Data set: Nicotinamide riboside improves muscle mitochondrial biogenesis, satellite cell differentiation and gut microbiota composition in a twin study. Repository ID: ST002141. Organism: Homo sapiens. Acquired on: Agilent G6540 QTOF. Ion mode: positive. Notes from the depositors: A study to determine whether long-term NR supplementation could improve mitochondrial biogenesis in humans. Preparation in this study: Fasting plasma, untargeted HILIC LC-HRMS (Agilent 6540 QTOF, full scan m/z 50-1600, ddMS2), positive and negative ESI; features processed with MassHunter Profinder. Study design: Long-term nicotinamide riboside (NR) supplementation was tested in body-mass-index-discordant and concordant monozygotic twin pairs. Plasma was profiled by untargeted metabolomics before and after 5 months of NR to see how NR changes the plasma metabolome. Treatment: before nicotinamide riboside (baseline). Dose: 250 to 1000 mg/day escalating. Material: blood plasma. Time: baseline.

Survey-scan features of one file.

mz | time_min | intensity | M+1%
630.688 | 3.32 | 5.7e2 | -
1425.322 | 3.32 | 5.3e2 | 127
702.416 | 3.32 | 4.8e2 | -
474.324 | 3.32 | 4.0e2 | -
679.434 | 3.32 | 4.0e2 | -
53.918 | 3.32 | 3.8e2 | -
1300.378 | 3.33 | 2.1e3 | 48
415.281 | 3.33 | 2.1e3 | -
1468.301 | 3.33 | 2.0e3 | -
401.264 | 3.33 | 1.1e3 | -
1553.261 | 3.33 | 9.2e2 | 119
1550.258 | 3.33 | 8.8e2 | 62
1341.363 | 3.33 | 8.4e2 | 117
462.768 | 3.33 | 6.4e2 | -
1427.312 | 3.33 | 6.0e2 | -
1220.409 | 3.33 | 5.0e2 | -
1172.440 | 3.33 | 4.7e2 | -
883.573 | 3.33 | 4.0e2 | -
1384.339 | 3.34 | 1.9e3 | 47
547.359 | 3.34 | 1.4e3 | 31
1299.386 | 3.34 | 1.0e3 | -
517.348 | 3.34 | 7.8e2 | 45
1259.399 | 3.34 | 6.7e2 | -
459.775 | 3.34 | 3.7e2 | -
1384.842 | 3.34 | 3.7e2 | 241
156.042 | 3.35 | 1.9e3 | -
429.296 | 3.35 | 1.2e3 | -
473.324 | 3.35 | 1.1e3 | -
546.726 | 3.35 | 1.0e3 | -
445.292 | 3.35 | 1.0e3 | -
489.318 | 3.35 | 8.9e2 | -
575.489 | 3.35 | 8.3e2 | -
376.806 | 3.35 | 8.2e2 | -
294.843 | 3.35 | 7.8e2 | -
621.399 | 3.35 | 5.2e2 | -
490.320 | 3.35 | 4.7e2 | -
711.652 | 3.35 | 4.4e2 | -
884.572 | 3.35 | 4.1e2 | -
1593.741 | 3.35 | 4.0e2 | -
1132.946 | 3.35 | 3.8e2 | -
1509.269 | 3.35 | 3.7e2 | -
1552.261 | 3.36 | 1.3e3 | -
966.534 | 3.36 | 1.1e3 | -
882.570 | 3.36 | 1.1e3 | -
1469.293 | 3.36 | 9.8e2 | -
1133.459 | 3.36 | 9.6e2 | -
1383.338 | 3.36 | 7.7e2 | -
416.284 | 3.36 | 5.8e2 | -
1007.512 | 3.36 | 5.6e2 | -
1304.380 | 3.36 | 5.2e2 | -
1472.297 | 3.36 | 5.2e2 | -
1428.318 | 3.36 | 4.8e2 | -
505.335 | 3.36 | 4.6e2 | -
965.034 | 3.36 | 4.5e2 | -
1051.491 | 3.36 | 3.7e2 | 94
401.266 | 3.37 | 1.0e3 | -
591.386 | 3.37 | 8.3e2 | 46
266.153 | 3.37 | 7.4e2 | -
561.376 | 3.37 | 6.5e2 | -
196.074 | 3.38 | 1.6e3 | -
385.272 | 3.38 | 1.1e3 | -
322.284 | 3.39 | 6.1e2 | -
336.183 | 3.40 | 6.2e2 | -
227.173 | 3.40 | 5.2e2 | -
513.415 | 3.40 | 4.7e2 | -
859.569 | 3.41 | 1.7e3 | -
861.569 | 3.41 | 1.7e3 | -
880.499 | 3.41 | 1.6e3 | -
903.425 | 3.41 | 1.5e3 | -
901.428 | 3.41 | 1.2e3 | -
882.495 | 3.41 | 1.1e3 | -
857.572 | 3.41 | 1.1e3 | -
878.504 | 3.41 | 1.1e3 | -
884.494 | 3.41 | 1.1e3 | -
989.144 | 3.41 | 9.8e2 | -
899.432 | 3.41 | 9.5e2 | -
905.421 | 3.41 | 8.7e2 | -
855.577 | 3.41 | 8.5e2 | -
821.713 | 3.41 | 8.3e2 | -
985.145 | 3.41 | 8.1e2 | -
129.102 | 3.41 | 8.0e2 | -
924.356 | 3.41 | 7.6e2 | -
1229.870 | 3.41 | 6.9e2 | -
1231.867 | 3.41 | 6.3e2 | -
920.363 | 3.41 | 5.8e2 | -
886.489 | 3.41 | 5.8e2 | -
941.286 | 3.41 | 5.5e2 | -
1305.797 | 3.41 | 5.1e2 | -
968.214 | 3.41 | 5.0e2 | -
876.503 | 3.41 | 4.6e2 | -
1006.074 | 3.42 | 2.1e3 | -
1008.072 | 3.42 | 2.1e3 | -
838.642 | 3.42 | 1.7e3 | -
1010.071 | 3.42 | 1.6e3 | -
1004.078 | 3.42 | 1.4e3 | -
840.639 | 3.42 | 1.3e3 | -
819.709 | 3.42 | 1.3e3 | -
55.990 | 3.42 | 1.2e3 | -
836.643 | 3.42 | 1.1e3 | -
1012.066 | 3.42 | 1.1e3 | -
482.557 | 3.42 | 9.9e2 | -
166.086 | 3.42 | 8.7e2 | -
987.142 | 3.42 | 8.7e2 | -
945.288 | 3.42 | 8.4e2 | -
190.823 | 3.42 | 8.1e2 | -
782.283 | 3.42 | 8.1e2 | 46
863.561 | 3.42 | 8.0e2 | -
943.289 | 3.42 | 7.9e2 | -
414.620 | 3.42 | 7.5e2 | -
1002.082 | 3.42 | 7.5e2 | -
556.487 | 3.42 | 6.4e2 | -
564.477 | 3.42 | 5.5e2 | -
203.064 | 3.42 | 5.4e2 | -
311.314 | 3.42 | 5.3e2 | -
706.350 | 3.42 | 4.7e2 | -
991.140 | 3.42 | 4.7e2 | -
111.091 | 3.42 | 4.2e2 | -
384.347 | 3.42 | 4.0e2 | -
199.125 | 3.42 | 3.9e2 | -
381.340 | 3.42 | 3.7e2 | -
334.693 | 3.43 | 2.1e3 | -
188.826 | 3.43 | 2.0e3 | -
410.623 | 3.43 | 1.7e3 | -
560.486 | 3.43 | 1.7e3 | -
484.556 | 3.43 | 1.7e3 | -
116.891 | 3.43 | 1.7e3 | -
486.551 | 3.43 | 1.5e3 | -
412.621 | 3.43 | 1.4e3 | -
558.489 | 3.43 | 1.2e3 | -
636.415 | 3.43 | 1.0e3 | -
488.548 | 3.43 | 8.7e2 | -
922.356 | 3.43 | 8.4e2 | -
712.344 | 3.43 | 8.1e2 | -
786.276 | 3.43 | 7.7e2 | -
634.417 | 3.43 | 7.4e2 | -
632.420 | 3.43 | 7.2e2 | -
966.217 | 3.43 | 6.9e2 | -
926.356 | 3.43 | 6.5e2 | -
490.548 | 3.43 | 6.2e2 | -
638.411 | 3.43 | 6.2e2 | -
1014.065 | 3.43 | 6.1e2 | -
983.148 | 3.43 | 5.7e2 | -
453.396 | 3.43 | 4.9e2 | -
264.756 | 3.44 | 1.8e3 | -
562.482 | 3.44 | 9.7e2 | -
710.351 | 3.44 | 8.7e2 | -
340.686 | 3.44 | 8.0e2 | -
239.149 | 3.44 | 7.5e2 | -
195.185 | 3.44 | 6.0e2 | -
234.221 | 3.44 | 5.5e2 | -
992.104 | 3.44 | 5.3e2 | -
522.355 | 3.44 | 5.3e2 | -
91.967 | 3.44 | 5.1e2 | -
408.629 | 3.45 | 8.3e2 | -
923.016 | 3.45 | 6.6e2 | -
266.752 | 3.45 | 5.2e2 | -
191.057 | 3.47 | 6.6e2 | -
71.036 | 3.48 | 8.2e2 | -
408.625 | 3.49 | 6.5e2 | -
337.327 | 3.50 | 5.2e2 | -
258.101 | 3.50 | 3.9e2 | -
544.511 | 3.51 | 5.0e2 | -
312.156 | 3.52 | 1.1e3 | -
189.058 | 3.52 | 9.7e2 | -
225.034 | 3.52 | 9.6e2 | -
243.288 | 3.52 | 9.1e2 | -
219.069 | 3.52 | 4.8e2 | -
547.397 | 3.53 | 7.5e2 | -
346.133 | 3.53 | 5.7e2 | -
464.193 | 3.53 | 5.0e2 | -
283.175 | 3.53 | 4.8e2 | -
702.533 | 3.53 | 4.3e2 | -
369.383 | 3.53 | 4.1e2 | -
350.327 | 3.54 | 2.0e3 | -
336.324 | 3.54 | 1.9e3 | -
116.891 | 3.54 | 1.8e3 | -
271.972 | 3.54 | 1.2e3 | -
496.339 | 3.54 | 9.7e2 | -
470.578 | 3.54 | 9.7e2 | -
464.187 | 3.54 | 7.1e2 | -
506.218 | 3.54 | 5.3e2 | -
172.851 | 3.54 | 4.9e2 | -
195.147 | 3.54 | 4.8e2 | -
996.087 | 3.54 | 4.5e2 | -
474.572 | 3.54 | 3.9e2 | -
283.007 | 3.55 | 1.6e3 | -
366.373 | 3.55 | 8.9e2 | -
269.976 | 3.55 | 8.5e2 | -
594.159 | 3.55 | 6.9e2 | -
1006.078 | 3.55 | 6.8e2 | -
146.081 | 3.55 | 6.4e2 | -
992.101 | 3.55 | 6.1e2 | -
990.104 | 3.55 | 5.3e2 | -
994.096 | 3.55 | 5.1e2 | -
504.208 | 3.55 | 4.5e2 | -
187.072 | 3.55 | 4.4e2 | -
290.105 | 3.55 | 4.3e2 | -
145.096 | 3.55 | 4.2e2 | -
528.540 | 3.55 | 4.1e2 | -
203.069 | 3.55 | 4.1e2 | -
710.345 | 3.55 | 3.9e2 | -
1004.081 | 3.55 | 3.9e2 | -
158.067 | 3.56 | 1.9e3 | -
337.143 | 3.56 | 1.8e3 | 29
122.081 | 3.56 | 1.3e3 | -
376.298 | 3.56 | 1.2e3 | -
276.195 | 3.56 | 1.2e3 | -
285.007 | 3.56 | 1.2e3 | -
301.122 | 3.56 | 8.4e2 | -
618.441 | 3.56 | 7.1e2 | -
292.900 | 3.56 | 6.6e2 | -
280.120 | 3.56 | 6.1e2 | -
435.176 | 3.56 | 6.0e2 | -
542.512 | 3.56 | 5.5e2 | -
710.208 | 3.56 | 5.4e2 | -
547.402 | 3.56 | 5.0e2 | -
432.180 | 3.56 | 4.6e2 | -
659.509 | 3.56 | 4.3e2 | -
239.080 | 3.56 | 4.3e2 | -
281.248 | 3.56 | 4.0e2 | -
320.961 | 3.56 | 3.9e2 | -
466.580 | 3.56 | 3.8e2 | -
385.350 | 3.56 | 3.7e2 | -
318.719 | 3.57 | 8.0e2 | -
311.314 | 3.57 | 7.9e2 | -
408.180 | 3.57 | 7.6e2 | -
282.277 | 3.57 | 6.7e2 | -
114.054 | 3.57 | 6.7e2 | -
297.243 | 3.57 | 6.4e2 | -
319.284 | 3.57 | 6.2e2 | -
620.440 | 3.57 | 5.2e2 | -
675.676 | 3.57 | 5.1e2 | -
601.469 | 3.57 | 5.0e2 | -
548.504 | 3.57 | 4.8e2 | -
162.126 | 3.57 | 4.8e2 | -
622.439 | 3.57 | 4.6e2 | -
121.032 | 3.57 | 4.3e2 | -
694.375 | 3.57 | 4.1e2 | -
663.454 | 3.58 | 2.0e3 | -
394.649 | 3.58 | 8.0e2 | -
658.514 | 3.58 | 7.0e2 | -
546.508 | 3.58 | 6.1e2 | -
275.734 | 3.58 | 5.3e2 | -
171.149 | 3.58 | 5.2e2 | -
334.312 | 3.58 | 5.2e2 | -
616.451 | 3.58 | 5.1e2 | -
111.091 | 3.58 | 4.6e2 | -
193.144 | 3.58 | 4.6e2 | -
615.087 | 3.58 | 4.4e2 | -
746.559 | 3.58 | 4.0e2 | -
524.372 | 3.58 | 3.7e2 | -
522.356 | 3.58 | 3.7e2 | -
468.581 | 3.59 | 1.1e3 | -
320.717 | 3.59 | 1.0e3 | -
243.135 | 3.59 | 8.8e2 | -
244.787 | 3.59 | 8.7e2 | -
322.712 | 3.59 | 8.2e2 | -
364.142 | 3.59 | 7.8e2 | -
354.345 | 3.59 | 7.1e2 | -
246.785 | 3.59 | 6.8e2 | -
308.116 | 3.59 | 6.6e2 | -
302.124 | 3.59 | 6.1e2 | -
798.782 | 3.59 | 5.8e2 | -
758.571 | 3.59 | 5.4e2 | -
497.340 | 3.59 | 4.6e2 | -
796.781 | 3.59 | 4.3e2 | -
128.069 | 3.59 | 4.0e2 | -
309.294 | 3.59 | 4.0e2 | -
602.471 | 3.59 | 3.8e2 | -
472.577 | 3.60 | 7.7e2 | -
272.233 | 3.60 | 7.6e2 | -
402.098 | 3.60 | 6.1e2 | -
299.139 | 3.60 | 5.1e2 | -
525.136 | 3.60 | 4.9e2 | -
815.718 | 3.60 | 4.7e2 | -
181.134 | 3.60 | 4.6e2 | -
676.677 | 3.60 | 3.9e2 | -
496.421 | 3.61 | 2.0e3 | -
244.191 | 3.61 | 1.2e3 | -
323.056 | 3.61 | 8.6e2 | -
322.286 | 3.61 | 6.8e2 | -
288.229 | 3.61 | 4.9e2 | -
243.207 | 3.61 | 4.9e2 | -
396.358 | 3.61 | 4.3e2 | -
794.787 | 3.61 | 4.0e2 | -
150.127 | 3.61 | 3.8e2 | -
226.180 | 3.62 | 6.2e2 | -
237.233 | 3.62 | 6.1e2 | -
262.165 | 3.62 | 5.1e2 | -
351.331 | 3.62 | 4.5e2 | -
375.099 | 3.63 | 9.8e2 | -
196.023 | 3.63 | 8.3e2 | -
513.420 | 3.63 | 7.9e2 | -
114.065 | 3.63 | 7.6e2 | -
305.045 | 3.63 | 5.9e2 | -
109.076 | 3.63 | 5.5e2 | -
208.134 | 3.63 | 5.0e2 | -
365.343 | 3.63 | 4.3e2 | -
454.374 | 3.63 | 4.1e2 | -
498.397 | 3.63 | 4.0e2 | -
378.328 | 3.64 | 6.7e2 | -
396.647 | 3.64 | 5.0e2 | -
585.475 | 3.64 | 4.3e2 | -
248.783 | 3.64 | 3.9e2 | -
614.484 | 3.65 | 1.4e3 | -
395.356 | 3.65 | 1.3e3 | -
350.113 | 3.65 | 7.1e2 | -
322.716 | 3.65 | 5.3e2 | -
659.515 | 3.65 | 5.0e2 | -
313.332 | 3.65 | 4.3e2 | -
484.410 | 3.65 | 3.8e2 | -
304.741 | 3.65 | 3.8e2 | -
308.295 | 3.66 | 1.4e3 | -
227.155 | 3.66 | 8.1e2 | -
229.199 | 3.66 | 4.5e2 | -
273.047 | 3.67 | 1.5e3 | -
377.326 | 3.67 | 1.3e3 | -
131.162 | 3.67 | 6.0e2 | -
838.647 | 3.67 | 4.5e2 | -
242.221 | 3.68 | 6.7e2 | -
170.855 | 3.68 | 5.9e2 | -
280.237 | 3.68 | 5.4e2 | -
114.092 | 3.68 | 5.2e2 | -
195.149 | 3.68 | 5.2e2 | -
89.060 | 3.68 | 4.5e2 | -
282.280 | 3.68 | 4.5e2 | -
435.325 | 3.68 | 4.4e2 | -
178.160 | 3.68 | 3.8e2 | -
288.290 | 3.69 | 1.6e3 | -
336.317 | 3.69 | 9.7e2 | -
615.486 | 3.69 | 6.5e2 | -
266.225 | 3.69 | 5.5e2 | -
746.560 | 3.69 | 4.1e2 | -
556.442 | 3.71 | 1.7e3 | -
131.117 | 3.71 | 1.5e3 | -
664.457 | 3.71 | 9.9e2 | -
122.095 | 3.71 | 8.9e2 | -
300.204 | 3.71 | 4.4e2 | -
251.154 | 3.71 | 3.9e2 | -
541.450 | 3.72 | 6.3e2 | -
155.119 | 3.72 | 4.4e2 | -
440.380 | 3.72 | 3.9e2 | -
59.060 | 3.72 | 3.8e2 | -
483.409 | 3.73 | 1.3e3 | -
644.493 | 3.73 | 8.9e2 | -
168.124 | 3.73 | 5.5e2 | -
119.090 | 3.73 | 5.3e2 | -
123.056 | 3.73 | 4.1e2 | -
223.217 | 3.74 | 5.2e2 | -
629.501 | 3.74 | 4.6e2 | -
365.349 | 3.74 | 3.9e2 | -
466.292 | 3.74 | 3.7e2 | -
350.326 | 3.75 | 2.0e3 | -
336.314 | 3.75 | 1.0e3 | -
309.296 | 3.75 | 5.3e2 | -
210.159 | 3.75 | 4.4e2 | -
172.851 | 3.75 | 4.3e2 | -
707.490 | 3.76 | 7.4e2 | -
145.075 | 3.76 | 3.8e2 | -
286.129 | 3.77 | 1.9e3 | -
312.325 | 3.77 | 1.0e3 | -
527.435 | 3.77 | 1.0e3 | -
181.133 | 3.77 | 5.0e2 | -
202.918 | 3.77 | 4.4e2 | -
385.349 | 3.77 | 4.3e2 | -
364.341 | 3.78 | 1.5e3 | -
229.196 | 3.78 | 7.2e2 | -
81.988 | 3.78 | 6.1e2 | -
347.315 | 3.78 | 4.7e2 | -
139.050 | 3.78 | 4.2e2 | -
408.329 | 3.78 | 3.7e2 | -
537.536 | 3.79 | 1.0e3 | 50
114.055 | 3.79 | 9.8e2 | -
571.460 | 3.79 | 9.7e2 | -
164.073 | 3.79 | 9.4e2 | -
333.300 | 3.79 | 8.6e2 | -
363.309 | 3.79 | 8.3e2 | -
557.444 | 3.79 | 6.5e2 | -
281.090 | 3.79 | 5.4e2 | -
708.495 | 3.79 | 5.1e2 | -
147.050 | 3.79 | 5.1e2 | -
234.221 | 3.79 | 5.0e2 | -
185.165 | 3.79 | 4.8e2 | -
171.149 | 3.79 | 4.6e2 | -
227.175 | 3.80 | 1.1e3 | -
114.064 | 3.80 | 7.1e2 | -
90.935 | 3.81 | 4.6e2 | -
572.454 | 3.81 | 4.1e2 | -
658.509 | 3.82 | 8.3e2 | -
122.054 | 3.82 | 6.6e2 | -
142.097 | 3.82 | 5.1e2 | -
89.060 | 3.83 | 6.2e2 | -
262.253 | 3.83 | 6.2e2 | -
688.519 | 3.83 | 5.0e2 | -
565.567 | 3.83 | 4.9e2 | -
312.157 | 3.83 | 3.8e2 | -
182.058 | 3.84 | 1.4e3 | -
202.155 | 3.85 | 1.6e3 | -
584.473 | 3.85 | 1.1e3 | -
188.140 | 3.85 | 7.8e2 | -
